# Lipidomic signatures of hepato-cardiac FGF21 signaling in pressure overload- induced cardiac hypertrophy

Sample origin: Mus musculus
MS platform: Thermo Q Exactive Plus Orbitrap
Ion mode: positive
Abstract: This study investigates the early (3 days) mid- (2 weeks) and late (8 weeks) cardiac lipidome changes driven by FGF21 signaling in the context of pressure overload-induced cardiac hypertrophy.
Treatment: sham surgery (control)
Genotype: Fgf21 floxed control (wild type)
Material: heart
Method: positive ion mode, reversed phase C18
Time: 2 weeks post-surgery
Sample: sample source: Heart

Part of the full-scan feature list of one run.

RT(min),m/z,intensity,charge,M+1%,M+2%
6.49,438.3779,1.6e5,-,-,-
6.49,482.4042,1.5e5,-,-,-
6.49,180.1379,1.1e5,-,-,-
6.49,330.3357,1.0e5,-,-,-
6.51,169.1695,1.6e6,-,-,-
6.51,204.8545,3.3e5,-,-,-
6.51,796.5778,2.1e5,-,-,-
6.51,204.9771,2.1e5,-,-,-
6.51,514.5337,1.6e5,-,-,-
6.51,214.2273,1.5e5,-,-,-
6.51,208.2692,9.9e4,-,-,-
6.51,179.1063,9.3e4,-,-,-
6.51,181.1219,8.8e4,-,-,-
6.51,205.1033,8.6e4,-,-,-
6.51,239.1272,8.1e4,-,-,-
6.51,198.1485,7.4e4,-,-,-
6.53,746.5121,1.5e6,1,61,12
6.53,224.1276,1.3e6,-,-,-
6.53,354.2840,2.9e5,-,-,-
6.53,752.5200,2.9e5,1,41,-
6.53,841.5506,2.9e5,-,-,-
6.53,204.8519,2.0e5,-,-,-
6.53,204.9827,1.7e5,-,-,-
6.53,178.1223,1.5e5,-,-,-
6.53,528.4098,1.2e5,-,-,-
6.53,270.3148,1.1e5,-,-,-
6.53,284.1695,1.1e5,-,-,-
6.53,300.1437,7.8e4,-,-,-
6.53,205.0993,6.8e4,-,-,-
6.55,171.1852,9.6e5,-,-,-
6.55,238.2272,2.1e5,-,-,-
6.55,870.5398,1.9e5,-,-,-
6.55,768.5537,1.3e5,-,-,-
6.55,614.4830,1.1e5,-,-,-
6.55,372.2219,8.8e4,-,-,-
6.56,829.5343,2.7e5,-,-,-
6.56,195.1223,1.6e5,-,-,-
6.56,892.6450,1.5e5,-,-,-
6.56,855.5472,1.4e5,-,-,-
6.56,286.3096,1.0e5,-,-,-
